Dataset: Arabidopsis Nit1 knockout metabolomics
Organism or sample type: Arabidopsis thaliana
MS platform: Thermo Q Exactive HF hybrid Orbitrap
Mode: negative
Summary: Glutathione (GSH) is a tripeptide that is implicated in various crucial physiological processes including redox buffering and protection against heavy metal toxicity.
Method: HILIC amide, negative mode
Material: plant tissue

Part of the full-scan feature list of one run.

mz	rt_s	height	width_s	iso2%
371.135	357	6.8e5	2	-
85.019	357	6.1e5	5	-
163.039	357	5.7e5	5	-
75.463	357	4.5e5	3	-
717.109	357	4.5e5	3	-
207.030	357	4.1e5	4	-
346.827	357	3.7e5	3	-
75.573	357	3.6e5	4	-
169.788	357	3.6e5	4	-
513.089	357	3.5e5	4	-
85.020	357	3.4e5	5	-
337.150	358	5.4e5	3	-
71.011	358	4.3e5	5	-
510.075	358	2.8e5	2	-
420.032	359	4.6e5	2	-
371.102	359	3.2e5	3	-
241.002	359	2.8e6	3	-
557.022	359	1.3e6	2	-
119.266	359	1.3e6	3	-
817.146	359	1.1e6	2	-
259.013	359	1.0e6	2	-
575.032	359	8.3e5	2	-
176.916	359	7.4e5	3	-
119.269	359	6.6e5	3	-
283.086	359	5.6e5	5	-
315.012	359	5.3e5	2	-
402.068	359	3.2e5	8	-
196.923	359	7.1e5	3	-
320.959	359	6.2e5	3	-
310.093	359	4.9e5	3	-
438.998	360	1.8e6	7	-
379.943	360	1.0e6	3	-
563.102	360	9.6e5	3	-
225.865	360	7.3e5	2	-
80.964	360	6.5e5	2	-
545.022	360	4.8e5	3	-
285.001	360	4.2e5	3	-
95.951	360	2.9e5	4	-
98.963	360	2.8e5	3	-
527.011	360	2.0e6	3	12
111.763	360	1.4e6	3	-
111.766	360	6.8e5	3	-
895.117	360	5.4e5	2	-
787.135	360	5.2e5	3	-
100.932	361	7.3e5	9	-
258.062	361	4.3e5	3	-
372.043	361	3.5e5	3	-
205.044	361	3.3e5	2	-
496.079	362	2.2e6	2	-
485.987	362	2.9e5	2	-
101.507	362	2.6e5	2	-
99.008	363	8.8e5	2	-
675.106	363	3.5e5	3	-
369.083	364	9.9e5	6	-
231.931	364	7.9e5	16	-
293.070	364	5.2e5	13	-
365.036	364	2.6e5	9	-
439.161	364	1.3e6	3	-
132.867	364	4.6e5	6	-
403.052	364	3.9e5	6	-
535.146	364	3.0e5	3	-
179.038	364	3.0e5	10	-
191.019	365	1.5e6	7	-
89.023	365	4.8e5	8	-
185.031	365	3.8e5	9	-
175.024	365	3.3e5	9	-
323.089	365	2.4e6	2	1
139.998	365	6.4e5	2	-
469.139	365	2.9e5	3	-
133.050	366	8.3e5	4	-
161.008	366	3.5e5	5	-
188.035	366	3.3e5	3	-
145.013	366	4.3e5	11	-
361.114	366	3.3e5	3	-
463.173	366	2.8e5	2	-
416.121	367	7.1e5	2	-
112.987	367	4.5e5	8	-
267.074	367	4.3e5	3	-
228.037	367	3.1e5	9	-
142.998	367	1.5e6	7	-
129.018	367	1.3e6	9	-
418.085	367	1.2e6	2	7
99.008	367	1.2e6	2	-
659.124	367	1.1e6	2	13
116.927	367	3.0e5	12	-
353.172	367	2.9e5	2	-
85.028	367	2.8e5	10	-
424.050	367	2.6e5	8	-
341.124	368	2.6e6	3	3
463.049	368	3.8e5	2	-
325.078	368	3.7e5	6	-
112.984	368	3.5e5	12	-
236.005	368	2.2e6	9	-
500.157	368	1.5e6	5	6
111.008	368	7.3e5	6	-
514.157	368	4.0e5	2	-
242.015	368	3.8e5	10	-
224.005	368	3.3e5	9	-
124.983	369	3.7e5	1	-
184.032	369	2.6e5	2	-
142.998	370	1.4e6	3	-
99.008	370	1.2e6	6	-
133.050	370	1.2e6	6	-
495.075	370	1.1e6	3	-
549.086	370	7.9e5	3	12
446.116	370	4.9e5	3	9
345.109	370	4.9e5	4	-
112.987	370	4.7e5	3	-
146.965	370	3.0e5	5	-
128.034	371	3.6e6	3	-
236.056	371	9.7e5	4	-
481.174	371	6.5e5	3	-
214.880	371	6.3e5	2	-
355.104	371	5.2e5	3	-
339.108	371	3.5e5	3	-
134.864	371	3.3e5	11	-
242.052	371	2.9e5	9	-
181.017	371	2.8e5	10	-
411.088	372	1.6e6	2	-
427.062	372	1.5e6	2	-
133.050	372	1.0e6	2	-
187.861	372	8.3e5	2	-
223.025	372	7.8e5	11	-
189.857	372	4.8e5	2	-
302.052	372	4.4e5	3	-
173.925	372	3.2e5	1	-
144.922	372	2.9e5	5	-
217.035	373	9.3e5	3	-
357.120	373	8.7e5	3	-
388.083	373	4.2e5	3	-
550.161	373	2.5e6	3	-
368.066	373	9.9e5	4	-
79.954	374	2.7e6	2	-
533.145	374	1.6e6	2	-
97.278	374	8.8e5	4	-
390.087	374	5.8e5	3	-
191.797	374	3.5e5	5	-
97.276	374	1.7e6	4	-
193.308	374	1.3e6	1	-
93.972	374	1.3e6	3	-
194.794	374	1.3e6	4	-
81.952	374	1.0e6	3	-
106.980	374	6.8e5	3	-
80.964	374	6.6e5	5	-
81.951	374	3.9e5	2	-
190.786	375	1.9e6	2	-
304.249	375	4.1e5	4	-
338.088	375	4.0e5	4	-
197.392	375	1.8e6	5	-
93.972	375	1.0e6	2	-
278.011	375	3.7e5	12	-
293.975	376	3.4e6	7	-
190.789	376	1.9e6	5	-
122.975	376	7.8e5	5	-
96.519	376	4.8e5	8	-
196.339	376	3.0e5	4	-
96.521	376	2.9e5	6	-
194.073	376	1.2e6	5	-
100.932	377	1.4e6	5	-
530.082	377	1.0e6	3	-
540.140	377	9.9e5	2	-
365.124	377	9.0e5	3	-
300.094	377	8.2e5	2	-
144.922	377	3.9e5	7	-
347.098	377	3.5e5	3	-
294.975	377	2.9e5	4	-
374.077	378	1.7e6	8	-
384.061	378	5.2e5	9	-
101.023	378	5.2e5	9	-
302.052	378	4.0e5	5	-
193.308	378	3.5e5	2	-
115.920	378	3.5e5	12	-
404.087	378	2.7e5	5	-
133.050	378	1.1e6	3	-
231.932	378	1.0e6	9	-
473.203	378	4.0e5	2	-
380.983	378	3.1e5	4	-
181.017	378	2.8e5	8	-
129.935	378	2.7e5	4	-
173.925	378	2.6e5	4	-
128.034	379	3.8e6	11	-
411.088	379	2.3e6	5	10
427.062	379	1.9e6	4	15
194.100	379	1.3e6	2	-
666.245	379	7.7e5	3	-
506.120	379	4.8e5	2	-
89.023	379	3.5e5	7	-
241.899	379	3.1e5	6	-
187.860	379	1.2e6	9	-
214.880	379	8.6e5	9	-
189.857	379	8.4e5	8	-
242.052	379	3.9e5	9	-
166.050	379	3.2e5	3	-
328.104	379	2.6e5	2	-
523.161	380	3.3e6	3	-
99.008	380	6.1e5	4	-
531.100	380	8.1e5	5	-
693.220	380	6.9e5	2	-
544.168	380	4.6e5	2	-
224.064	380	4.1e5	6	-
216.876	380	2.5e5	8	-
514.157	381	1.9e6	2	-
468.151	381	7.1e5	2	-
150.041	382	8.7e5	2	-
406.101	382	4.2e5	2	-
112.984	382	2.9e5	5	-
666.245	382	1.0e6	2	-
139.983	382	6.7e5	3	-
427.198	382	4.7e5	3	-
189.030	382	2.6e5	3	-
481.060	384	1.1e6	2	8
142.998	384	8.6e5	7	-
112.984	384	3.4e5	1	-
617.263	384	1.0e6	3	7
100.932	384	8.7e5	12	-
129.018	384	8.6e5	10	-
812.321	384	4.7e5	3	13
475.219	384	3.2e5	2	-
71.012	384	3.0e5	8	-
325.078	384	2.6e5	14	-
228.037	385	2.2e6	7	1
133.050	385	1.5e6	15	-
101.023	385	4.6e5	3	-
528.176	385	4.5e5	2	-
185.031	385	3.9e5	7	-
335.135	385	7.9e5	2	-
132.867	385	4.3e5	17	-
112.987	385	3.1e5	10	-
396.115	385	2.8e5	3	-
142.998	386	9.8e5	2	-
258.062	386	8.9e5	4	-
223.097	386	4.3e5	4	-
804.205	386	7.1e5	4	13
609.147	386	1.1e6	3	7
323.135	386	5.0e5	3	-
672.144	386	4.0e5	6	10
144.029	387	1.9e6	3	-
351.120	387	1.7e6	3	-
546.177	387	1.1e6	3	-
414.116	387	1.0e6	3	-
336.058	387	7.1e5	3	-
500.157	387	5.4e5	2	-
100.003	387	3.9e5	4	-
332.063	387	3.7e5	10	-
161.045	387	2.6e6	12	1
166.017	387	1.0e6	3	4
101.023	387	4.5e5	6	-
473.167	387	3.1e5	3	-
419.092	389	5.8e5	2	-
111.008	389	4.6e5	14	-
264.088	390	6.4e5	3	-
279.027	390	4.7e5	10	-
252.147	390	4.0e5	2	-
432.101	390	2.7e5	2	-
224.005	390	2.7e5	14	-
236.005	391	2.0e6	16	-
369.083	391	1.2e6	3	-
112.985	391	3.4e5	14	-
242.015	391	3.3e5	14	-
146.965	392	5.2e5	4	-
247.072	392	1.6e6	2	-
343.067	392	7.6e5	2	-
310.068	392	4.6e5	2	-
442.129	392	2.9e5	2	-
285.062	393	2.5e6	4	2
91.002	393	2.0e6	24	-
255.822	394	2.6e6	3	-
257.819	394	2.4e6	3	-
96.959	394	3.2e5	1	-
259.816	394	8.2e5	3	-
193.815	394	5.6e5	2	-
172.842	394	4.4e5	2	-
174.839	394	3.7e5	2	-
215.868	394	3.5e5	2	-
179.840	394	2.9e5	2	-
310.034	394	2.7e5	2	-
125.872	394	2.7e5	2	-
351.120	395	3.7e6	3	3
99.008	395	2.3e6	1	-
205.839	395	1.0e6	2	-
207.836	395	8.5e5	2	-
132.867	395	6.8e5	4	-
572.061	395	4.4e5	2	-
209.833	395	2.9e5	2	-
129.018	395	1.6e6	3	-
123.026	395	6.8e5	3	-
717.218	395	3.5e5	2	-
550.063	395	3.4e5	2	-
496.097	395	3.4e5	2	-
123.029	395	3.3e5	3	-
256.046	395	3.2e5	3	-
371.099	395	2.6e5	3	-
92.927	396	6.7e5	1	-
317.101	396	4.9e5	3	-
250.094	396	4.3e5	3	-
369.083	396	4.2e5	3	-
548.178	396	2.6e5	2	-
263.023	396	2.5e6	2	-
609.147	396	1.4e6	5	-
471.151	396	7.1e5	5	-
80.974	396	4.9e5	2	-
156.846	396	4.3e5	5	-
273.075	396	3.5e5	3	-
563.177	396	3.0e5	2	-
92.927	396	2.4e6	3	-
112.987	396	2.1e6	5	-
228.037	396	1.2e6	5	-
96.968	396	1.2e6	5	-
223.097	396	9.7e5	4	-
100.932	396	8.8e5	2	-
87.007	396	7.2e5	5	-
158.846	396	7.2e5	7	-
196.045	396	6.7e5	4	-
183.015	396	6.3e5	5	-
101.023	396	6.0e5	6	-
179.107	396	5.4e5	4	-
135.894	396	5.2e5	8	-
133.013	396	4.4e5	6	-
154.849	396	3.9e5	5	-
227.061	396	3.5e5	6	-
236.929	396	3.4e5	4	-
252.074	396	3.1e5	2	-
172.957	396	3.1e5	4	-
325.093	396	3.0e5	5	-
128.891	396	3.0e5	4	-
209.989	396	2.7e5	5	-
367.094	397	1.5e6	3	-
220.028	397	9.7e5	3	-
373.081	397	7.1e5	3	-
163.024	397	6.4e5	4	-
72.942	397	6.2e5	4	-
226.012	397	5.6e5	5	-
139.998	397	4.4e5	3	-
213.079	397	4.1e5	2	-
82.953	397	3.3e5	5	-
130.888	397	3.2e5	4	-
132.922	397	2.9e5	3	-
82.971	397	3.5e5	3	-
80.974	398	7.7e5	3	-
191.034	398	2.2e6	2	-
427.161	398	1.2e6	5	-
70.945	398	7.5e5	4	-
219.014	398	6.3e5	4	-
255.035	398	4.4e5	2	-
731.197	398	3.9e5	2	-
188.092	398	3.8e5	6	-
362.065	398	3.4e5	2	-
475.066	398	3.2e5	2	-
174.946	398	3.0e5	4	-
179.038	398	2.9e5	10	-
208.985	399	3.8e6	5	-
129.018	399	3.7e6	6	-
111.008	399	2.8e6	6	-
94.924	399	2.8e6	4	-
208.934	399	2.3e6	2	-
145.013	399	1.5e6	6	-
182.031	399	1.3e6	4	-
136.891	399	1.3e6	8	-
175.024	399	1.3e6	5	-
210.983	399	1.2e6	5	-
210.931	399	1.0e6	2	-
108.901	399	9.9e5	4	-
195.052	399	9.7e5	4	-
100.932	399	8.3e5	6	-
190.035	399	7.4e5	2	28
164.839	399	6.9e5	5	-
147.029	399	6.6e5	5	-
215.032	399	6.6e5	5	-
265.015	399	6.5e5	2	-
353.172	399	6.4e5	3	-
185.031	399	6.1e5	5	-
170.832	399	5.5e5	6	-
385.042	399	4.9e5	2	-
277.068	399	4.8e5	2	-
83.013	399	4.6e5	5	-
274.084	399	4.2e5	2	-
96.921	399	4.1e5	4	-
194.905	399	4.0e5	5	-
165.040	399	4.0e5	5	-
551.178	399	4.0e5	2	-
229.156	399	3.7e5	2	-
349.187	399	3.6e5	2	-
247.004	399	3.4e5	3	-
181.017	399	3.2e5	6	-
441.118	399	3.0e5	1	-
116.927	399	3.0e5	26	-
389.124	399	2.9e5	4	-
189.076	399	2.8e5	5	-
217.029	399	2.7e5	4	-
209.934	399	2.7e5	1	-
395.192	399	2.6e5	2	-
146.045	399	2.6e5	4	-
245.067	399	2.6e5	3	-
191.019	399	3.9e6	6	-
164.835	399	3.5e6	7	9
71.013	399	1.5e6	2	-
85.028	399	1.2e6	6	-
775.188	399	1.2e6	2	-
204.030	399	1.0e6	2	-
110.898	399	9.0e5	3	-
